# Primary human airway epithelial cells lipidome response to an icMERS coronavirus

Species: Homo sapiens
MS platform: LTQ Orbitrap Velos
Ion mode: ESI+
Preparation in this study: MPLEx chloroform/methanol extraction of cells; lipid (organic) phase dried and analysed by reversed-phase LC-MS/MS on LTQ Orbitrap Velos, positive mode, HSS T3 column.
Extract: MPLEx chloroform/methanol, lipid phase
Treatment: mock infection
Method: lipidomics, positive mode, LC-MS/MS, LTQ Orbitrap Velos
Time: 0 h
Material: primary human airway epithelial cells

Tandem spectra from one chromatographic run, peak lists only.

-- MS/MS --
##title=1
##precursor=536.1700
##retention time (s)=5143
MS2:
pk 149.045 40
pk 167.056 15
pk 221.084 8
pk 223.064 9
pk 239.095 6
pk 281.052 48
pk 299.062 100
pk 302.908 4
pk 320.920 12
pk 322.915 5
pk 341.018 7
pk 344.977 12
pk 358.844 6
pk 359.029 15
pk 415.037 52
pk 417.858 29
pk 433.852 4
pk 434.860 5
pk 451.864 8
pk 476.871 63
pk 477.873 5
pk 503.109 11

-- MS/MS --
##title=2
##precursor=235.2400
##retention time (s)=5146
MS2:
pk 105.034 4
pk 118.123 100
pk 157.000 4
pk 179.107 9
pk 193.021 12
pk 207.081 5
pk 217.196 3

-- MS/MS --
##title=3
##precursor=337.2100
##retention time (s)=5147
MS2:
pk 95.086 69
pk 104.993 100
pk 107.127 34
pk 109.102 73
pk 113.968 37
pk 127.110 45
pk 179.027 56
pk 221.122 42
pk 249.150 45
pk 293.740 46
pk 295.143 46
pk 319.147 59
pk 319.209 63
pk 319.268 71

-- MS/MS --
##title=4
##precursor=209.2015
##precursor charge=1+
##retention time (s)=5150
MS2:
pk 121.124 3
pk 124.123 3
pk 139.159 6
pk 149.083 60
pk 151.180 4
pk 167.038 40
pk 191.077 100

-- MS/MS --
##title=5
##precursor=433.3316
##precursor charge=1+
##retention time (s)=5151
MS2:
pk 98.984 100
pk 149.024 5
pk 154.121 3
pk 208.953 16
pk 210.950 21

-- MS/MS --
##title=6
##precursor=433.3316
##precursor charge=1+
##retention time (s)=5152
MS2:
pk 85.112 18
pk 148.987 7
pk 209.048 8
pk 210.992 13
pk 275.147 64
pk 289.195 76
pk 293.196 8
pk 307.224 14
pk 313.190 7
pk 318.963 12
pk 320.365 11
pk 321.075 100
pk 322.133 16
pk 322.942 87
pk 324.035 7
pk 345.247 10
pk 373.120 36
pk 374.262 8
pk 389.246 11
pk 397.471 8
pk 415.360 64
pk 416.372 39

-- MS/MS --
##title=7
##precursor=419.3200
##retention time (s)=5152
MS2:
pk 117.070 14
pk 149.024 19
pk 335.832 4
pk 359.831 3
pk 360.839 100
pk 378.850 4

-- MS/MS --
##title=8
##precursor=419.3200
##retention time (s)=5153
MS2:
pk 127.167 46
pk 141.143 5
pk 149.040 17
pk 193.118 5
pk 221.194 14
pk 261.184 8
pk 275.109 100
pk 293.233 29
pk 297.227 19
pk 317.299 5
pk 331.403 7
pk 345.301 6
pk 359.184 18
pk 360.254 9
pk 361.128 17
pk 362.094 6
pk 363.294 8
pk 377.243 6
pk 401.392 46
pk 402.360 13
pk 410.983 11
pk 419.317 61

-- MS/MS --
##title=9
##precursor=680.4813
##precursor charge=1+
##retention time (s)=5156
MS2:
pk 467.428 6
pk 546.935 8
pk 568.472 9
pk 580.361 7
pk 593.410 9
pk 595.365 18
pk 596.177 7
pk 604.247 6
pk 608.260 7
pk 610.640 8
pk 620.203 41
pk 621.193 31
pk 622.439 10
pk 623.321 9
pk 624.382 18
pk 636.531 10
pk 638.316 8
pk 650.420 6
pk 651.929 6
pk 652.957 6
pk 662.583 100
pk 663.582 52

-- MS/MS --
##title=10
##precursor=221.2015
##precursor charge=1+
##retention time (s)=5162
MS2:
pk 107.042 5
pk 109.061 4
pk 118.091 15
pk 123.102 9
pk 128.939 4
pk 133.042 7
pk 151.171 3
pk 161.091 24
pk 163.144 15
pk 165.169 9
pk 178.081 4
pk 179.081 14
pk 185.171 4
pk 193.081 13
pk 203.138 100
pk 204.121 19

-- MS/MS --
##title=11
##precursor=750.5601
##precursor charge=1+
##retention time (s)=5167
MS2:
pk 387.144 8
pk 388.294 4
pk 390.364 19
pk 412.348 6
pk 459.283 4
pk 609.577 6
pk 626.612 20
pk 632.602 6
pk 648.786 4
pk 652.607 12
pk 664.723 6
pk 665.675 6
pk 666.574 5
pk 676.938 5
pk 690.776 9
pk 691.615 4
pk 692.714 7
pk 707.601 100
pk 708.546 6
pk 720.475 5
pk 732.682 25
pk 733.617 15

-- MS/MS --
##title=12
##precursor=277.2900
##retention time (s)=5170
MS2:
pk 132.103 35
pk 132.886 4
pk 146.147 100
pk 203.057 3
pk 217.232 5
pk 235.256 5
pk 259.277 18
pk 260.234 3

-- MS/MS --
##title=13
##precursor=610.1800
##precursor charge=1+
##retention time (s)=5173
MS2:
pk 149.045 14
pk 167.055 6
pk 221.084 23
pk 239.095 18
pk 281.051 10
pk 285.010 27
pk 296.331 5
pk 297.335 6
pk 299.062 22
pk 344.977 5
pk 352.395 4
pk 353.398 7
pk 355.070 100
pk 400.985 10
pk 415.037 9
pk 418.996 9
pk 591.664 9

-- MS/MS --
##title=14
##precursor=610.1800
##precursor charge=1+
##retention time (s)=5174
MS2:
pk 221.039 5
pk 281.047 6
pk 355.089 100
pk 371.054 5
pk 577.208 5
pk 591.719 9
pk 592.941 8

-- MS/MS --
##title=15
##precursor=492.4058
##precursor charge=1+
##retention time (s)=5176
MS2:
pk 343.253 8
pk 374.715 10
pk 403.173 7
pk 405.342 16
pk 407.233 17
pk 408.114 8
pk 419.362 12
pk 420.067 7
pk 429.304 11
pk 432.258 46
pk 433.060 22
pk 434.279 21
pk 446.695 11
pk 447.506 96
pk 449.346 13
pk 450.412 12
pk 457.365 15
pk 463.958 7
pk 474.382 100
pk 475.420 52
pk 483.400 13
pk 484.004 28

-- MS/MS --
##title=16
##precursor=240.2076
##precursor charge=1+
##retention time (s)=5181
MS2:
pk 100.129 41
pk 141.109 6
pk 164.177 4
pk 180.130 8
pk 181.167 100
pk 198.204 4
pk 222.258 14
pk 223.246 5

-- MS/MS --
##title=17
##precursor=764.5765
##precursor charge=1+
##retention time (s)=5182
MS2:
pk 357.088 18
pk 579.468 33
pk 605.686 30
pk 623.710 28
pk 640.741 21
pk 644.302 25
pk 646.883 26
pk 667.553 22
pk 679.658 24
pk 680.423 17
pk 690.401 33
pk 704.114 19
pk 704.717 69
pk 705.673 68
pk 706.594 27
pk 719.117 18
pk 720.891 18
pk 721.573 54
pk 746.683 100
pk 747.778 100
pk 748.638 22
pk 755.132 27

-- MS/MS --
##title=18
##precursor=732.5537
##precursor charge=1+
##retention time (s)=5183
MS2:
pk 184.064 100
pk 393.456 5
pk 394.344 5
pk 493.534 5
pk 547.451 10
pk 591.630 19
pk 597.328 4
pk 612.428 4
pk 617.843 5
pk 645.297 6
pk 647.481 8
pk 648.274 4
pk 672.585 17
pk 673.435 7
pk 674.552 5
pk 688.618 4
pk 697.661 8
pk 713.732 12
pk 714.767 47
pk 715.659 61
pk 716.629 7
pk 723.086 4

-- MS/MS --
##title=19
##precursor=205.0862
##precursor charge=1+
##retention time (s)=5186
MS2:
pk 78.894 3
pk 83.094 4
pk 86.922 5
pk 115.075 9
pk 129.162 4
pk 132.086 5
pk 132.986 21
pk 134.009 8
pk 145.175 30
pk 147.026 17
pk 149.071 100
pk 159.181 7
pk 163.134 9
pk 163.934 8
pk 177.133 18
pk 187.117 63
pk 188.155 14
pk 195.214 5

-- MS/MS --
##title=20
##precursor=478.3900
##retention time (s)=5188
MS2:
pk 263.901 4
pk 304.905 12
pk 322.915 32
pk 360.839 30
pk 418.857 11
pk 419.853 100
pk 437.863 4

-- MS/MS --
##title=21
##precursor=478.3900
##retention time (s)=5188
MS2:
pk 361.006 12
pk 362.354 7
pk 371.138 12
pk 374.086 8
pk 391.262 9
pk 394.187 9
pk 404.348 11
pk 418.364 46
pk 419.334 27
pk 420.131 28
pk 421.213 9
pk 433.484 15
pk 434.284 7
pk 435.281 9
pk 436.084 9
pk 443.289 12
pk 445.335 9
pk 460.335 75
pk 461.256 95
pk 462.335 7
pk 469.931 9
pk 478.387 100

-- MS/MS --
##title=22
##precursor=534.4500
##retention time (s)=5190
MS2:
pk 288.910 44
pk 296.331 11
pk 300.910 30
pk 304.905 7
pk 306.920 29
pk 317.913 12
pk 318.922 15
pk 320.920 9
pk 322.915 21
pk 347.923 24
pk 356.851 14
pk 360.836 11
pk 372.837 7
pk 390.858 7
pk 415.861 59
pk 416.867 11
pk 433.868 18
pk 434.871 6
pk 474.873 100
pk 475.875 18
pk 492.883 50
pk 493.888 11

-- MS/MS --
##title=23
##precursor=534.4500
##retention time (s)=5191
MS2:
pk 285.109 7
pk 329.286 7
pk 385.330 8
pk 415.909 39
pk 420.284 6
pk 433.984 12
pk 447.301 10
pk 449.183 11
pk 453.223 10
pk 460.257 10
pk 471.401 10
pk 473.943 36
pk 474.920 51
pk 476.127 41
pk 477.253 6
pk 491.261 7
pk 492.435 9
pk 493.863 8
pk 498.333 6
pk 499.408 10
pk 516.412 100
pk 517.473 51

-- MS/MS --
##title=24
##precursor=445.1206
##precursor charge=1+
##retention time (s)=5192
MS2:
pk 341.141 4
pk 360.219 3
pk 385.214 9
pk 387.263 4
pk 401.231 3
pk 427.279 13
pk 429.029 100
pk 429.677 4

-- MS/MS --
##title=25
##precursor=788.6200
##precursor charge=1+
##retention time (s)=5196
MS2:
pk 184.032 100
pk 184.923 7
pk 506.459 4
pk 603.633 34
pk 728.616 6
pk 729.540 3
pk 770.067 4
pk 770.823 8
pk 771.785 5

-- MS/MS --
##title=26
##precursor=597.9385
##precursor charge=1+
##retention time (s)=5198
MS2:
pk 393.427 10
pk 479.476 12
pk 481.127 19
pk 482.107 19
pk 486.537 11
pk 510.487 11
pk 513.148 31
pk 513.941 20
pk 524.620 16
pk 537.753 56
pk 538.502 25
pk 539.441 14
pk 552.083 11
pk 554.467 12
pk 555.280 12
pk 562.453 12
pk 563.499 12
pk 568.566 12
pk 570.418 11
pk 579.651 89
pk 580.507 74
pk 581.563 100

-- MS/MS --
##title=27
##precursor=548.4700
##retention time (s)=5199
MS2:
pk 407.276 6
pk 415.964 11
pk 418.328 9
pk 447.177 12
pk 460.292 9
pk 461.215 11
pk 464.483 7
pk 471.384 12
pk 474.684 17
pk 475.381 32
pk 476.034 7
pk 478.134 7
pk 488.198 29
pk 489.178 39
pk 490.295 17
pk 504.287 7
pk 505.431 16
pk 513.257 8
pk 529.839 7
pk 530.517 100
pk 531.418 62
pk 532.063 24

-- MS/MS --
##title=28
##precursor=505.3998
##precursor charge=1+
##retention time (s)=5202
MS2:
pk 225.188 5
pk 281.138 12
pk 343.242 7
pk 395.254 6
pk 415.152 11
pk 417.208 11
pk 419.250 5
pk 420.363 7
pk 421.246 5
pk 427.265 7
pk 431.287 9
pk 445.381 37
pk 446.158 14
pk 447.335 14
pk 448.084 8
pk 461.536 14
pk 462.421 6
pk 463.385 10
pk 470.703 8
pk 487.446 100
pk 488.346 17
pk 497.007 9

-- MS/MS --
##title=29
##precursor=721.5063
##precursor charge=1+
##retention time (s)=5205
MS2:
pk 184.148 25
pk 466.408 12
pk 482.523 9
pk 580.745 10
pk 595.528 23
pk 597.573 29
pk 606.758 13
pk 623.738 21
pk 636.408 10
pk 637.341 9
pk 643.166 9
pk 660.846 12
pk 661.617 55
pk 662.453 24
pk 663.411 8
pk 675.036 9
pk 676.488 9
pk 685.856 11
pk 702.723 18
pk 703.677 100
pk 704.450 36
pk 705.236 11

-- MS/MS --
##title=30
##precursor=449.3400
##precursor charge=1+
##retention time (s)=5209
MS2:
pk 141.117 45
pk 151.129 8
pk 289.228 37
pk 290.278 56
pk 291.300 39
pk 308.294 18
pk 309.330 16
pk 325.359 7
pk 345.144 12
pk 359.341 8
pk 364.349 11
pk 387.256 9
pk 389.309 53
pk 390.285 13
pk 391.339 14
pk 407.282 8
pk 413.480 11
pk 414.211 8
pk 431.421 100
pk 432.361 33
pk 433.232 16
pk 440.851 14

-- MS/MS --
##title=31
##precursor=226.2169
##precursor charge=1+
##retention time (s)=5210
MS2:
pk 86.088 31
pk 123.107 3
pk 141.063 12
pk 150.114 26
pk 166.087 95
pk 167.133 100
pk 183.105 3
pk 184.068 13
pk 184.931 3
pk 198.198 4
pk 208.054 37
pk 209.179 23

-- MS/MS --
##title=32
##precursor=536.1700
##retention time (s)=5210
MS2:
pk 149.045 37
pk 167.056 15
pk 221.085 8
pk 223.064 9
pk 239.095 6
pk 281.052 49
pk 299.062 100
pk 302.909 4
pk 320.920 11
pk 322.915 6
pk 341.019 6
pk 344.977 11
pk 358.845 7
pk 359.029 15
pk 415.037 54
pk 417.858 28
pk 433.852 3
pk 434.861 6
pk 451.864 9
pk 476.871 67
pk 477.873 6
pk 503.108 8

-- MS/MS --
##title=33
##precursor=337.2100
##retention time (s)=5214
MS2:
pk 93.097 37
pk 95.086 51
pk 97.102 43
pk 104.993 83
pk 109.101 100
pk 111.080 40
pk 123.116 50
pk 139.087 36
pk 149.966 34
pk 185.780 51
pk 213.918 34
pk 264.049 36
pk 273.344 40
pk 283.919 43
pk 319.262 38
pk 327.015 45

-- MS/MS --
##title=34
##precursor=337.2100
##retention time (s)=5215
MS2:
pk 179.126 5
pk 182.072 4
pk 183.088 6
pk 195.241 4
pk 211.218 5
pk 235.164 8
pk 247.292 5
pk 250.192 4
pk 252.311 4
pk 273.063 5
pk 275.197 9
pk 277.193 44
pk 278.208 10
pk 279.130 17
pk 291.193 13
pk 293.107 10
pk 294.112 8
pk 295.282 16
pk 301.284 10
pk 309.177 4
pk 319.174 100
pk 320.121 27

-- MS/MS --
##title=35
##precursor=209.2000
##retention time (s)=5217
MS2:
pk 135.170 8
pk 139.153 7
pk 149.076 67
pk 151.193 4
pk 163.069 11
pk 167.061 32
pk 173.222 5
pk 182.226 7
pk 191.062 100
pk 192.178 4

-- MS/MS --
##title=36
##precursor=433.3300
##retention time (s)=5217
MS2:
pk 98.984 100
pk 149.024 4
pk 208.953 25
pk 210.950 27
pk 212.947 4
pk 320.920 5
pk 322.917 4

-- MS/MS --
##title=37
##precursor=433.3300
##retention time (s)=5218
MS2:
pk 99.095 7
pk 127.093 38
pk 141.104 22
pk 149.011 10
pk 154.059 14
pk 208.978 8
pk 211.033 9
pk 275.193 60
pk 289.093 58
pk 293.302 7
pk 307.222 18
pk 319.070 10
pk 320.923 100
pk 322.048 11
pk 322.943 75
pk 328.993 6
pk 345.184 9
pk 348.026 8
pk 373.186 17
pk 390.829 9
pk 415.299 63
pk 416.374 29

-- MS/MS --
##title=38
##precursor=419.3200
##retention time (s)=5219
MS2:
pk 117.070 17
pk 149.024 22
pk 359.833 4
pk 360.839 100
pk 378.851 3

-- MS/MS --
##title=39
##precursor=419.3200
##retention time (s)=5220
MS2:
pk 127.117 39
pk 149.023 14
pk 195.103 4
pk 221.152 12
pk 261.107 9
pk 271.185 4
pk 275.158 100
pk 289.174 7
pk 293.247 21
pk 297.238 22
pk 319.327 4
pk 346.290 4
pk 358.423 4
pk 359.163 15
pk 360.304 6
pk 361.019 8
pk 375.341 9
pk 377.271 6
pk 378.238 4
pk 383.432 6
pk 401.378 38
pk 402.416 8

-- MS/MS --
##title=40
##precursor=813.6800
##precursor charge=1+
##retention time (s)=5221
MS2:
pk 183.994 100
pk 184.854 4
pk 208.086 6
pk 606.694 23
pk 628.687 6
pk 715.733 7
pk 725.680 5
pk 726.610 10
pk 728.766 9
pk 751.996 7
pk 753.730 15
pk 754.775 8
pk 755.607 4
pk 795.833 57

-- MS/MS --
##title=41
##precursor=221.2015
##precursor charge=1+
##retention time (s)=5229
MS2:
pk 99.065 5
pk 109.082 5
pk 118.099 14
pk 127.010 4
pk 128.993 3
pk 136.143 5
pk 146.990 4
pk 149.151 4
pk 155.201 5
pk 160.990 20
pk 161.942 4
pk 163.021 16
pk 177.138 7
pk 179.190 25
pk 185.174 5
pk 186.240 5
pk 193.123 8
pk 203.142 100

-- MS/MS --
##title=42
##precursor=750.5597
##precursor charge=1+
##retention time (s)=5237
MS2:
pk 361.216 8
pk 364.318 7
pk 387.051 11
pk 390.252 22
pk 412.322 15
pk 441.364 7
pk 504.398 5
pk 602.042 5
pk 609.590 5
pk 626.548 27
pk 627.622 9
pk 648.791 7
pk 652.710 18
pk 665.479 12
pk 690.446 9
pk 691.360 8
pk 692.631 10
pk 706.690 7
pk 707.594 100
pk 715.587 6
pk 732.668 38
pk 733.638 5

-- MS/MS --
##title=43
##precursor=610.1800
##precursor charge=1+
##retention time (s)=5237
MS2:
pk 149.045 15
pk 167.056 6
pk 221.085 23
pk 239.095 17
pk 281.051 10
pk 285.010 26
pk 296.332 4
pk 297.335 4
pk 299.062 24
pk 344.977 5
pk 352.393 3
pk 353.398 5
pk 355.070 100
pk 400.986 9
pk 415.037 9
pk 418.996 8
pk 591.663 8

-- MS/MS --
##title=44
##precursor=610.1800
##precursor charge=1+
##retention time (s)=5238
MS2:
pk 221.081 3
pk 281.104 4
pk 355.139 100
pk 371.110 5
pk 577.271 4
pk 591.704 7
pk 592.550 4
pk 593.261 5

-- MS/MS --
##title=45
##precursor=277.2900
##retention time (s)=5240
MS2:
pk 132.124 32
pk 146.143 100
pk 203.155 5
pk 217.104 5
pk 235.227 3
pk 249.156 3
pk 259.196 13
pk 260.216 4

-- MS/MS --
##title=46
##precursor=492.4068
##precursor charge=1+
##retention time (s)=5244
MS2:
pk 268.997 7
pk 330.165 7
pk 361.285 7
pk 374.175 8
pk 391.110 8
pk 404.221 9
pk 407.066 9
pk 408.337 11
pk 418.327 7
pk 419.718 8
pk 432.010 42
pk 433.240 42
pk 434.341 25
pk 435.204 10
pk 447.384 100
pk 448.503 22
pk 449.406 18
pk 450.403 10
pk 457.400 12
pk 474.417 66
pk 475.427 59
pk 484.100 15

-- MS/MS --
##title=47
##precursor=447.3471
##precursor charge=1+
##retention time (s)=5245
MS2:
pk 85.071 15
pk 99.031 12
pk 141.030 56
pk 148.987 6
pk 289.087 100
pk 307.234 31
pk 429.311 3
pk 431.184 4
pk 447.349 4

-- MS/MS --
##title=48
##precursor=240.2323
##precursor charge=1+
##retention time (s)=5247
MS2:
pk 100.114 38
pk 141.159 5
pk 180.199 8
pk 181.187 100
pk 198.233 7
pk 222.189 11
pk 223.141 7

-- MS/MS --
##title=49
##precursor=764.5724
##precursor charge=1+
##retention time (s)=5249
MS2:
pk 184.013 37
pk 507.594 17
pk 591.476 20
pk 614.809 19
pk 622.223 16
pk 623.662 41
pk 640.781 50
pk 641.943 19
pk 677.512 19
pk 679.558 29
pk 688.950 29
pk 702.189 19
pk 704.631 71
pk 705.636 46
pk 716.779 18
pk 721.561 72
pk 728.701 28
pk 729.657 58
pk 732.986 20
pk 746.163 28
pk 746.823 100
pk 747.657 71

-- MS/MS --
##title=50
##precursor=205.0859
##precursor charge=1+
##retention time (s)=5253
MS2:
pk 55.029 5
pk 86.026 4
pk 95.020 6
pk 130.007 13
pk 131.175 6
pk 135.126 17
pk 135.839 6
pk 138.879 8
pk 149.041 100
pk 163.121 25
pk 170.043 3
pk 177.182 15
pk 181.968 7
pk 183.930 5
pk 187.152 49
pk 196.168 4

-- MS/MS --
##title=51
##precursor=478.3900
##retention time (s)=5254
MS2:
pk 281.912 3
pk 304.905 11
pk 322.915 32
pk 360.840 30
pk 418.857 9
pk 419.854 100
pk 437.865 5

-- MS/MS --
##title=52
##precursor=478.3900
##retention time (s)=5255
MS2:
pk 360.948 17
pk 371.254 6
pk 393.122 14
pk 393.974 11
pk 405.196 14
pk 415.294 6
pk 418.288 34
pk 419.191 41
pk 420.088 31
pk 421.191 13
pk 422.209 7
pk 423.423 7
pk 433.415 22
pk 434.238 10
pk 435.651 8
pk 436.500 9
pk 442.307 8
pk 443.302 9
pk 447.350 11
pk 460.412 58
pk 461.287 100
pk 469.183 10

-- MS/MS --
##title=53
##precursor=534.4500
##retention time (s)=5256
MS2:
pk 106.906 6
pk 288.909 31
pk 296.330 9
pk 300.910 20
pk 306.920 38
pk 317.913 9
pk 318.923 20
pk 320.921 13
pk 322.914 19
pk 347.922 24
pk 356.850 12
pk 360.838 10
pk 390.856 7
pk 392.848 7
pk 415.861 73
pk 416.861 11
pk 417.856 7
pk 433.871 19
pk 451.872 6
pk 474.873 100
pk 475.874 28
pk 492.882 49

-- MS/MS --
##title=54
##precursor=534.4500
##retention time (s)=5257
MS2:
pk 296.279 9
pk 375.351 10
pk 376.981 7
pk 393.334 7
pk 404.301 8
pk 415.836 44
pk 417.007 20
pk 430.190 8
pk 432.351 10
pk 433.968 13
pk 447.207 11
pk 448.410 7
pk 449.133 14
pk 473.917 59
pk 475.003 100
pk 476.297 25
pk 490.127 18
pk 491.076 7
pk 492.259 17
pk 498.429 16
pk 516.351 84
pk 517.316 47

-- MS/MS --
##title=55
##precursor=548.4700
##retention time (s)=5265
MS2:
pk 221.166 6
pk 281.115 7
pk 418.126 24
pk 444.487 10
pk 461.443 12
pk 463.138 32
pk 464.331 14
pk 475.448 59
pk 487.836 21
pk 488.467 43
pk 489.307 20
pk 490.235 12
pk 491.233 17
pk 503.411 17
pk 506.384 10
pk 512.620 7
pk 517.668 7
pk 529.899 15
pk 530.640 81
pk 531.570 100
pk 532.923 7
pk 539.381 8

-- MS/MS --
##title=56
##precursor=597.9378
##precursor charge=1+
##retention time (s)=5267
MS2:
pk 409.328 12
pk 456.343 13
pk 467.223 10
pk 469.408 13
pk 479.177 14
pk 497.250 12
pk 498.421 18
pk 513.349 48
pk 522.247 17
pk 536.385 15
pk 537.887 95
pk 538.881 16
pk 539.644 16
pk 553.074 10
pk 554.524 16
pk 560.968 14
pk 562.774 17
pk 579.505 58
pk 580.579 100
pk 581.525 81
pk 582.306 11
pk 588.732 16

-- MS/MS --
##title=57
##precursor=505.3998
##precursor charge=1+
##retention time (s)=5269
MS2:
pk 281.208 6
pk 282.139 6
pk 283.015 29
pk 357.245 7
pk 387.356 6
pk 402.188 7
pk 403.197 6
pk 417.300 13
pk 419.794 12
pk 420.959 16
pk 431.302 9
pk 445.155 54
pk 446.022 15
pk 447.116 9
pk 448.013 8
pk 459.243 7
pk 460.483 7
pk 461.326 6
pk 463.269 7
pk 487.434 100
pk 488.432 24
pk 496.931 35

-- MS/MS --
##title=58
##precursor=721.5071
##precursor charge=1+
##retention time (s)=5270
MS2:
pk 147.039 3
pk 152.845 4
pk 184.074 100
pk 185.078 10
pk 196.245 3
pk 211.933 3
pk 309.234 4
pk 315.683 3
pk 347.126 3
pk 413.263 4
pk 469.191 6
pk 561.689 3
pk 575.515 3

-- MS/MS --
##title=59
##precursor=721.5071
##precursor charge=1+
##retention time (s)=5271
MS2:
pk 184.127 29
pk 533.186 17
pk 575.514 15
pk 578.896 15
pk 580.673 35
pk 595.545 67
pk 597.675 52
pk 606.712 33
pk 615.661 15
pk 623.632 17
pk 636.459 29
pk 647.550 17
pk 661.291 78
pk 662.641 22
pk 663.533 35
pk 677.485 21
pk 679.401 23
pk 686.754 28
pk 702.907 51
pk 703.864 100
pk 704.861 51
pk 705.634 25

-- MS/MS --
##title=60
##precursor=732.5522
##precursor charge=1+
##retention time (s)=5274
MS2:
pk 184.044 100
pk 184.889 10
pk 547.382 11
pk 591.658 12
pk 614.965 4
pk 647.287 11
pk 648.080 3
pk 658.617 8
pk 669.431 3
pk 671.910 10
pk 672.786 15
pk 673.794 7
pk 687.717 3
pk 688.591 3
pk 690.354 4
pk 697.589 3
pk 714.056 8
pk 714.924 37
pk 715.657 70
pk 716.744 7

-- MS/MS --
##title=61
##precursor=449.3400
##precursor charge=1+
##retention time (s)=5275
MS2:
pk 142.117 26
pk 288.963 17
pk 290.159 53
pk 291.176 70
pk 308.193 12
pk 309.258 16
pk 331.107 16
pk 361.285 9
pk 371.236 10
pk 377.006 16
pk 389.202 35
pk 390.159 27
pk 391.307 13
pk 392.429 10
pk 405.213 9
pk 406.246 10
pk 407.280 14
pk 413.490 10
pk 414.318 10
pk 431.363 100
pk 432.421 19
pk 433.170 17

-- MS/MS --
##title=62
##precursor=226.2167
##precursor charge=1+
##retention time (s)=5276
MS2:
pk 86.103 28
pk 123.092 3
pk 141.089 20
pk 142.180 3
pk 150.139 20
pk 166.102 84
pk 167.157 100
pk 180.165 3
pk 184.159 7
pk 208.158 43
pk 209.104 11

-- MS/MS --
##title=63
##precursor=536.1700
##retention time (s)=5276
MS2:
pk 149.045 38
pk 167.056 15
pk 221.085 9
pk 223.064 9
pk 239.095 7
pk 281.052 48
pk 299.062 100
pk 302.910 5
pk 320.920 13
pk 322.916 6
pk 341.019 6
pk 344.977 12
pk 358.845 7
pk 359.029 17
pk 415.037 55
pk 417.858 36
pk 433.853 4
pk 434.861 6
pk 451.863 9
pk 476.871 72
pk 477.874 5
pk 503.109 9
